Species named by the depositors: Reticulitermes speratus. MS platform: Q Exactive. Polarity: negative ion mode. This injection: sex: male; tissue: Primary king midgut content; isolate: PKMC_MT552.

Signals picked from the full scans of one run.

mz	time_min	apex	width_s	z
356.830	43.03	5.3e4	7	-
660.709	43.03	4.8e4	7	-
320.886	43.07	1.4e5	7	-
307.856	43.07	6.1e4	7	-
839.574	45.06	8.3e4	12	1
761.597	46.59	2.9e5	9	1
348.984	47.99	4.6e4	824	-
320.886	48.40	5.4e4	9	-
307.856	48.42	6.2e4	9	-
498.784	48.42	6.0e4	9	-
498.784	49.26	6.9e4	11	-
320.886	49.83	4.7e4	7	-
409.956	50.39	6.5e4	736	-
307.856	50.74	1.6e5	7	-
336.859	50.74	1.3e5	7	1
320.886	50.74	6.9e4	7	-
419.985	51.04	1.2e5	1040	-
338.858	51.04	5.2e4	8	-
498.784	51.08	1.9e5	8	-
307.856	51.08	1.9e5	8	1
336.859	51.08	1.4e5	8	-
320.886	51.08	6.7e4	10	-
336.859	51.39	1.3e5	10	-
320.886	51.39	5.3e4	12	-
338.859	51.39	5.3e4	10	-
336.859	51.66	1.1e5	7	-
311.169	52.72	9.8e4	690	-
336.858	52.97	1.9e5	8	-
377.938	53.14	4.8e4	493	-
325.184	53.34	8.7e4	622	-
350.911	54.22	4.6e4	15	-
293.176	54.40	5.3e4	417	-
336.859	54.65	2.7e5	8	-
349.867	54.65	7.9e4	17	-
482.789	54.65	5.5e4	8	-
350.911	54.65	4.7e4	10	-
297.827	54.96	4.6e4	49	-
339.200	56.06	5.5e4	681	-
524.979	56.06	4.6e4	892	-
361.970	56.13	1.4e5	355	-
